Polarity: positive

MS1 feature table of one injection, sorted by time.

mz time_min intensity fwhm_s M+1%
433.229 14.20 1.0e1 5 -
711.474 14.20 9.1e0 3 -
544.180 14.20 7.1e0 3 -
144.992 14.21 1.1e1 5 -
125.970 14.21 9.8e0 5 -
502.715 14.21 7.1e0 7 -
269.094 14.21 2.4e1 6 -
156.989 14.21 1.1e1 3 -
154.965 14.21 1.1e1 5 -
114.017 14.21 8.1e0 5 -
1018.462 14.21 6.1e0 6 -
449.259 14.22 2.7e1 13 -
113.963 14.22 1.4e1 4 -
510.422 14.22 7.2e0 3 -
141.957 14.23 1.6e1 5 -
286.916 14.23 1.4e1 5 -
580.207 14.23 1.3e1 4 -
337.274 14.23 1.1e1 4 -
522.520 14.23 1.0e1 4 -
599.426 14.23 1.0e1 4 -
128.953 14.23 7.1e0 5 -
291.612 14.26 1.8e1 5 -
146.984 14.26 8.0e0 5 -
243.889 14.27 4.4e1 6 -
616.414 14.27 1.9e1 5 -
138.974 14.27 1.1e1 6 -
965.544 14.27 3.1e1 21 -
101.073 14.27 2.1e1 17 -
165.988 14.27 1.7e1 10 -
256.922 14.27 1.5e1 2 -
634.429 14.27 1.0e1 3 -
313.911 14.27 1.0e1 5 -
223.989 14.28 3.3e1 5 -
562.523 14.28 1.4e1 2 -
511.719 14.28 7.1e0 3 -
113.965 14.29 2.1e1 4 -
291.615 14.29 2.1e1 4 -
338.347 14.29 8.9e0 5 -
182.965 14.30 4.8e1 25 -
507.273 14.30 2.6e1 5 -
145.956 14.30 2.6e1 18 -
270.601 14.30 2.5e1 17 -
502.732 14.30 1.2e1 3 -
506.476 14.30 6.1e0 5 -
715.220 14.30 5.1e0 4 -
467.271 14.31 3.8e1 5 -
616.583 14.31 6.1e0 6 -
142.990 14.32 1.7e1 5 -
482.399 14.32 1.2e1 3 -
949.513 14.32 6.1e0 5 -
455.077 14.32 5.1e0 3 -
140.997 14.32 4.5e1 12 -
578.200 14.32 3.2e1 8 -
542.195 14.32 2.5e1 5 -
687.131 14.32 1.6e1 5 -
153.972 14.33 7.4e0 4 -
1025.471 14.33 6.1e0 3 -
688.105 14.33 5.1e0 5 -
449.263 14.34 3.1e1 4 -
115.966 14.34 2.7e1 4 -
543.211 14.35 2.4e1 4 -
466.422 14.35 1.5e1 4 -
508.269 14.35 1.1e1 4 -
539.680 14.35 1.1e1 4 -
512.218 14.35 1.0e1 5 -
619.443 14.35 8.1e0 4 -
142.996 14.36 2.1e1 3 -
101.972 14.36 6.1e0 3 -
568.168 14.36 6.1e0 6 -
642.115 14.37 8.1e0 6 -
485.290 14.38 2.7e1 6 -
536.193 14.38 2.5e1 6 -
284.914 14.38 2.2e1 5 -
422.383 14.38 1.3e1 6 -
269.602 14.38 6.1e0 5 -
967.560 14.38 2.1e1 3 -
526.439 14.40 1.2e1 4 -
540.196 14.41 4.5e1 4 -
640.134 14.41 1.3e1 9 -
1022.467 14.41 1.0e1 8 -
245.887 14.42 2.2e1 6 -
271.096 14.43 4.1e1 10 -
269.097 14.43 1.3e1 3 -
399.311 14.43 1.3e1 6 -
494.486 14.43 1.1e1 5 -
468.465 14.43 9.1e0 5 -
314.279 14.43 3.9e1 14 -
304.986 14.43 1.8e1 5 -
137.965 14.43 1.3e1 3 -
138.977 14.43 1.1e1 4 -
566.569 14.43 9.1e0 6 -
167.989 14.43 9.1e0 11 -
538.206 14.44 1.5e1 4 -
966.531 14.44 9.1e0 4 -
504.445 14.44 6.1e0 5 -
449.270 14.45 3.8e1 5 -
433.244 14.45 1.2e1 5 -
508.281 14.45 1.1e1 8 -
538.685 14.45 8.1e0 4 -
319.570 14.45 5.1e0 4 -
141.957 14.46 2.0e1 5 -
224.984 14.46 8.1e0 5 -
140.995 14.47 4.1e1 10 -
145.957 14.47 2.9e1 8 -
100.012 14.47 2.1e1 14 -
102.129 14.47 1.5e1 5 -
113.968 14.47 1.5e1 10 -
578.203 14.48 2.6e1 5 -
564.552 14.48 1.1e1 3 -
101.011 14.48 1.0e1 7 -
685.124 14.49 2.1e1 9 -
967.558 14.49 2.0e1 6 -
158.987 14.49 1.3e1 3 -
508.266 14.49 1.1e1 5 -
114.020 14.49 1.0e1 4 -
702.544 14.50 8.1e0 3 -
117.958 14.50 7.3e0 4 -
113.016 14.51 3.5e1 15 -
537.193 14.51 2.4e1 5 -
256.917 14.51 1.2e1 8 -
284.913 14.52 2.6e1 7 -
687.139 14.52 2.0e1 4 -
115.964 14.52 1.9e1 5 -
286.911 14.52 1.7e1 4 -
114.015 14.52 9.1e0 7 -
291.113 14.52 8.1e0 3 -
112.519 14.53 3.9e1 28 -
526.423 14.53 8.1e0 8 -
534.495 14.53 8.1e0 4 -
507.270 14.54 3.7e1 3 -
1021.470 14.54 1.7e1 5 -
223.992 14.54 3.9e1 12 -
101.508 14.54 1.8e1 4 -
538.186 14.54 1.5e1 4 -
539.543 14.54 5.5e0 5 -
245.883 14.55 2.3e1 9 -
113.965 14.56 1.4e1 2 -
552.548 14.56 9.1e0 4 -
110.977 14.56 6.1e0 2 -
467.280 14.58 4.5e1 7 -
580.582 14.58 1.1e1 4 -
178.994 14.58 6.1e0 4 -
137.967 14.59 1.0e1 7 -
536.523 14.59 7.1e0 3 -
483.271 14.60 3.6e1 6 -
284.916 14.60 2.9e1 11 -
506.258 14.60 2.2e1 4 -
965.543 14.60 2.0e1 9 -
271.100 14.60 3.8e1 4 -
485.282 14.60 3.4e1 6 -
165.991 14.60 1.7e1 7 -
272.100 14.60 1.3e1 6 -
682.132 14.60 9.1e0 6 -
146.980 14.60 6.9e0 3 -
223.988 14.61 3.5e1 5 -
110.019 14.61 2.7e1 7 -
641.109 14.61 1.6e1 5 -
433.241 14.61 1.3e1 8 -
622.624 14.61 7.1e0 6 -
485.303 14.62 2.9e1 4 -
639.124 14.62 2.8e1 5 -
101.510 14.62 1.2e1 4 -
113.968 14.62 1.1e1 4 -
125.970 14.62 5.1e0 6 -
290.612 14.63 3.9e1 8 -
543.193 14.63 2.2e1 8 -
241.892 14.63 2.2e1 8 -
270.602 14.63 2.2e1 5 -
138.982 14.63 1.5e1 6 -
140.997 14.64 4.4e1 19 -
256.924 14.64 1.3e1 4 -
594.600 14.64 9.1e0 4 -
167.990 14.64 6.1e0 6 -
178.997 14.64 5.7e0 4 -
141.985 14.65 4.1e1 10 -
483.282 14.65 3.7e1 8 -
636.302 14.65 3.3e1 4 -
291.617 14.65 2.5e1 3 -
354.344 14.65 2.2e1 3 -
388.643 14.65 1.5e1 5 -
552.553 14.65 1.2e1 3 -
492.448 14.65 1.0e1 4 -
186.980 14.65 3.8e1 6 -
655.346 14.65 3.6e1 5 -
367.623 14.65 3.0e1 5 -
967.557 14.65 1.9e1 7 -
668.346 14.66 2.6e1 4 -
542.202 14.66 2.4e1 7 -
780.252 14.66 2.0e1 3 -
537.181 14.67 2.2e1 4 -
271.602 14.67 1.3e1 9 -
520.488 14.68 1.6e1 5 -
101.010 14.68 1.1e1 10 -
686.140 14.68 1.0e1 4 -
634.629 14.68 9.1e0 7 -
543.204 14.69 2.5e1 6 -
655.332 14.69 2.0e1 5 -
646.620 14.69 9.1e0 5 -
409.653 14.69 9.1e0 3 -
100.961 14.69 6.2e0 6 -
292.620 14.69 6.1e0 4 -
145.962 14.70 2.9e1 4 -
291.897 14.70 7.1e0 5 -
481.450 14.70 6.1e0 6 -
110.022 14.70 1.7e1 5 -
540.448 14.70 1.2e1 3 -
223.994 14.71 3.4e1 4 -
158.965 14.71 1.5e1 5 -
684.142 14.71 1.0e1 5 -
453.782 14.71 9.1e0 7 -
532.516 14.71 7.1e0 3 -
539.703 14.71 7.1e0 4 -
562.535 14.72 1.2e1 6 -
243.887 14.73 4.8e1 5 -
506.256 14.73 2.4e1 7 -
545.396 14.73 1.6e1 6 -
511.239 14.73 1.1e1 6 -
101.505 14.73 1.0e1 6 -
1023.486 14.73 8.1e0 5 -
507.268 14.74 3.5e1 13 -
245.880 14.74 2.7e1 3 -
537.191 14.74 2.1e1 3 -
608.611 14.74 1.0e1 6 -
486.277 14.74 6.1e0 4 -
485.294 14.75 3.1e1 3 -
290.616 14.75 3.0e1 11 -
578.200 14.75 2.5e1 4 -
354.348 14.75 2.0e1 7 -
154.968 14.75 1.3e1 5 -
102.129 14.75 1.2e1 7 -
101.971 14.76 7.2e0 5 -
282.914 14.76 7.1e0 4 -
483.272 14.76 2.6e1 4 -
101.070 14.76 2.3e1 15 -
291.609 14.76 2.1e1 4 -
100.958 14.76 1.2e1 2 -
731.452 14.76 7.1e0 4 -
314.283 14.77 2.6e1 5 -
639.122 14.77 2.1e1 5 -
186.980 14.78 3.7e1 8 -
552.564 14.78 1.7e1 2 -
532.492 14.78 1.2e1 4 -
622.638 14.79 9.1e0 7 -
544.476 14.80 6.1e0 5 -
508.277 14.81 1.2e1 4 -
594.591 14.81 1.2e1 6 -
540.192 14.82 2.9e1 3 -
352.179 14.82 1.4e1 4 -
538.538 14.82 1.3e1 4 -
496.488 14.83 2.2e1 3 -
543.206 14.83 1.8e1 7 40
141.000 14.84 4.6e1 6 -
467.286 14.84 2.8e1 6 -
112.112 14.84 1.0e1 4 -
165.990 14.85 2.4e1 14 -
518.473 14.85 1.4e1 4 -
507.474 14.85 8.1e0 4 -
100.956 14.86 1.3e1 4 -
313.912 14.87 1.8e1 5 -
608.616 14.87 1.5e1 5 -
524.517 14.87 1.3e1 3 -
539.192 14.88 4.6e1 3 -
144.987 14.88 2.4e1 4 -
687.130 14.88 1.6e1 8 -
311.257 14.89 2.9e1 4 -
578.194 14.89 1.6e1 4 -
137.970 14.89 8.1e0 3 -
576.542 14.90 1.2e1 4 -
112.971 14.90 1.1e1 5 -
284.916 14.91 4.9e1 11 -
606.605 14.91 1.9e1 5 -
485.294 14.91 1.8e1 3 -
244.901 14.91 1.3e1 4 -
128.958 14.91 6.1e0 4 -
507.280 14.92 4.4e1 5 -
457.350 14.92 2.2e1 5 -
172.988 14.92 6.1e0 4 -
224.992 14.93 1.4e1 11 -
540.442 14.93 1.3e1 5 -
100.960 14.93 1.2e1 9 -
113.514 14.93 1.1e1 3 -
115.967 14.94 3.6e1 9 -
567.574 14.94 1.2e1 3 -
642.560 14.94 7.1e0 3 -
622.629 14.96 2.0e1 3 -
595.606 14.96 8.1e0 4 -
314.280 14.97 2.9e1 12 -
117.957 14.97 1.7e1 5 -
435.096 14.97 1.3e1 3 -
630.588 14.97 1.1e1 5 -
662.675 14.97 1.0e1 5 -
188.979 14.97 1.0e1 5 -
454.413 14.98 1.3e1 4 -
338.347 14.98 1.9e1 5 -
624.640 14.98 1.1e1 5 -
447.248 14.99 4.4e1 4 -
467.279 14.99 2.4e1 10 -
610.653 14.99 8.1e0 5 -
541.208 15.00 4.4e1 4 -
286.909 15.00 3.0e1 6 -
113.522 15.00 7.1e0 4 -
245.884 15.01 4.5e1 15 -
570.598 15.01 7.1e0 4 -
585.639 15.01 6.1e0 4 -
495.456 15.02 8.1e0 8 -
131.536 15.02 5.1e0 5 -
101.071 15.03 4.1e1 13 -
302.988 15.03 2.3e1 6 -
183.964 15.03 2.1e1 16 -
451.785 15.03 8.1e0 4 -
110.021 15.03 4.3e1 12 -
146.983 15.03 1.5e1 11 -
682.154 15.03 9.4e0 4 -
142.990 15.04 4.5e1 14 -
314.282 15.05 2.7e1 7 -
508.280 15.05 1.5e1 7 -
246.889 15.05 1.4e1 6 -
185.989 15.05 1.3e1 4 -
927.244 15.05 1.2e1 4 -
589.547 15.05 1.2e1 5 -
125.972 15.05 1.0e1 10 -
574.526 15.06 1.4e1 9 -
541.202 15.07 4.2e1 3 -
578.575 15.07 1.9e1 7 -
103.960 15.07 1.5e1 6 -
112.084 15.07 1.2e1 3 -
582.244 15.07 1.0e1 8 -
138.981 15.08 3.4e1 12 -
291.267 15.08 1.9e1 5 -
500.523 15.08 7.1e0 5 -
584.511 15.09 8.2e0 4 -
624.644 15.09 2.0e1 6 -
302.975 15.09 1.9e1 2 -
496.480 15.09 1.6e1 2 -
240.894 15.09 9.1e0 4 -
239.240 15.09 7.1e0 4 -
482.455 15.10 1.9e1 3 -
111.279 15.10 1.2e1 6 -
146.982 15.11 2.6e1 7 -
207.021 15.11 1.3e1 4 -
765.534 15.11 1.2e1 3 -
522.512 15.12 2.7e1 6 -
256.918 15.12 2.6e1 5 -
604.587 15.12 1.7e1 3 -
111.780 15.12 6.1e0 3 -
113.965 15.13 3.1e1 12 -
286.906 15.13 3.0e1 5 -
548.518 15.13 2.5e1 7 -
505.254 15.13 2.0e1 4 -
137.967 15.13 1.8e1 5 -
101.967 15.13 1.4e1 10 -
670.600 15.13 1.0e1 3 -
154.969 15.13 1.0e1 5 -
567.565 15.13 9.1e0 4 -
448.255 15.13 6.1e0 3 -
165.993 15.14 4.6e1 27 -
582.609 15.14 1.5e1 6 -
544.493 15.14 1.4e1 5 -
113.968 15.14 2.4e1 12 -
590.563 15.14 1.9e1 8 -
109.520 15.14 1.5e1 12 -
588.575 15.14 8.1e0 4 -
105.958 15.14 8.1e0 5 -
538.224 15.14 6.1e0 4 -
620.624 15.15 2.5e1 5 -
598.514 15.15 1.8e1 3 -
111.275 15.15 1.4e1 6 -
639.156 15.15 1.3e1 3 -
507.472 15.15 9.1e0 5 -
649.663 15.15 9.1e0 5 -
637.657 15.15 7.1e0 6 -
158.968 15.16 2.3e1 4 -
622.627 15.16 1.9e1 7 -
156.994 15.16 1.8e1 8 -
632.619 15.16 1.5e1 8 -
630.607 15.16 1.4e1 7 -
145.956 15.17 4.0e1 9 -
117.962 15.17 2.5e1 17 -
596.612 15.17 2.1e1 3 -
927.245 15.17 1.6e1 3 -
511.513 15.17 1.5e1 7 -
652.686 15.17 1.0e1 6 -
101.509 15.18 4.2e1 19 -
241.888 15.18 2.8e1 6 -
536.516 15.18 2.2e1 4 -
636.640 15.18 1.9e1 3 -
676.675 15.18 1.2e1 5 -
508.478 15.19 2.1e1 6 -
285.921 15.19 1.7e1 2 -
539.525 15.19 1.3e1 7 -
288.903 15.19 7.1e0 6 -
138.978 15.20 3.3e1 6 -
381.208 15.20 2.1e1 4 -
369.317 15.20 1.5e1 4 -
466.431 15.20 1.2e1 5 -
113.518 15.20 1.7e1 11 -
109.522 15.20 1.4e1 6 -
592.273 15.20 1.3e1 3 -
677.495 15.20 1.0e1 3 -
546.502 15.21 1.5e1 5 -
